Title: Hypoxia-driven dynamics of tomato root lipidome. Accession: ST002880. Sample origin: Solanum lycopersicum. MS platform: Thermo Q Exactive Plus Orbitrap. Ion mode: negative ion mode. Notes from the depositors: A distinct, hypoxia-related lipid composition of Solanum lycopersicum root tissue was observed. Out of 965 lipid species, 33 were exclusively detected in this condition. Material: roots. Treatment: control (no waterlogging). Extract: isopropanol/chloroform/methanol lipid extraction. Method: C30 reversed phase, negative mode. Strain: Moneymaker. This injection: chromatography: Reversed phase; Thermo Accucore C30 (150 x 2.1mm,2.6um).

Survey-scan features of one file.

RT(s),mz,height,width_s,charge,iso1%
539,593.4060,2.3e5,14,1,38
539,643.1786,2.0e5,24,1,46
539,224.8798,1.6e5,43,-,-
539,115.9602,1.3e5,41,-,-
539,158.9814,1.2e5,38,-,-
539,159.0404,1.1e5,14,-,-
539,953.5478,9.3e4,14,-,-
539,329.2698,9.3e4,11,-,-
539,116.9237,8.2e4,25,-,-
539,597.1889,7.2e4,21,1,43
539,116.9685,6.8e4,38,-,-
539,329.9016,5.6e4,22,-,-
541,144.9287,5.4e4,14,-,-
541,170.8323,5.4e4,61,-,-
543,394.2751,1.5e5,11,1,34
544,619.4216,4.4e5,17,-,-
544,528.3987,1.4e5,14,-,-
547,113.0234,2.1e5,8,-,-
547,683.4739,1.4e5,16,1,50
549,620.4250,1.7e5,16,1,26
550,624.4248,2.4e5,16,1,37
552,399.3479,9.5e4,11,1,28
554,117.0544,8.9e4,237,-,-
554,116.9237,7.2e4,35,-,-
554,251.8852,5.0e4,56,-,-
555,112.9803,1.4e5,27,-,-
555,330.8570,9.1e4,53,-,-
557,837.4827,3.7e5,8,1,60
557,259.9006,3.3e5,38,-,-
557,112.9455,1.5e5,21,-,-
557,198.8637,1.0e5,35,-,-
557,112.9977,6.8e4,33,-,-
557,116.8857,6.2e4,56,-,-
557,202.8566,5.0e4,14,-,-
558,160.9344,1.5e5,54,-,-
558,336.8556,1.4e5,51,-,-
558,417.8758,1.0e5,27,1,35
558,322.7975,7.0e4,29,-,-
558,335.8559,6.7e4,21,-,-
558,144.9291,6.0e4,10,-,-
558,179.8914,5.2e4,32,-,-
558,654.4668,5.1e4,11,-,-
560,199.8503,3.7e5,32,-,-
560,303.8984,3.7e5,30,1,26
560,201.8584,2.0e5,38,-,-
560,653.4635,7.1e4,16,-,-
560,332.8552,5.3e4,38,-,-
560,244.8485,5.1e4,29,-,-
560,163.8963,4.9e4,40,-,-
562,200.8510,1.0e5,30,-,-
562,260.8990,9.6e4,37,-,-
562,334.8547,9.2e4,43,-,-
562,115.9149,8.7e4,16,-,-
562,159.9380,5.0e4,26,-,-
563,257.9084,1.2e5,30,-,-
563,112.9895,7.4e4,67,-,-
565,594.3774,9.2e4,11,1,39
565,778.4669,5.7e4,16,-,-
566,113.0237,1.3e5,18,-,-
566,842.5549,7.1e4,27,1,55
566,818.5537,5.5e4,22,1,47
568,789.4795,3.7e5,13,1,49
568,332.8265,1.4e5,29,-,-
570,669.4584,1.3e5,14,-,-
570,816.5396,7.6e4,13,-,-
570,633.4373,6.7e4,13,-,-
570,608.3935,6.1e4,14,-,-
570,588.4301,5.8e4,10,-,-
570,669.4944,5.6e4,11,-,-
570,490.7859,5.2e4,34,-,-
571,228.9054,7.9e4,27,-,-
571,808.5140,5.4e4,13,1,62
571,314.8609,5.2e4,27,-,-
573,331.8287,6.9e4,21,-,-
573,197.8559,5.1e4,27,-,-
574,697.4897,1.8e5,14,1,47
574,158.9110,5.5e4,24,-,-
576,114.9327,4.4e5,21,-,-
576,100.9245,3.8e5,19,-,-
576,112.9458,1.5e5,19,-,-
576,115.9605,1.0e5,8,-,-
576,811.5946,8.0e4,13,-,-
576,112.9975,7.5e4,18,-,-
576,116.8868,5.4e4,22,-,-
576,491.7839,5.1e4,30,-,-
578,607.4218,1.8e5,11,1,33
578,112.9808,1.5e5,6,-,-
578,158.9812,8.8e4,21,-,-
578,341.3062,6.4e4,11,-,-
578,841.4869,6.0e4,6,-,-
578,338.8577,5.7e4,53,-,-
581,158.9827,8.6e4,10,-,-
581,803.4711,6.9e4,6,-,-
581,812.5973,5.3e4,16,-,-
582,117.9177,4.6e5,11,-,-
582,226.9780,4.1e5,54,-,-
582,113.0230,2.5e5,18,-,-
582,112.9976,6.9e4,16,-,-
584,765.4715,2.5e5,13,1,46
584,127.0388,1.1e5,97,-,-
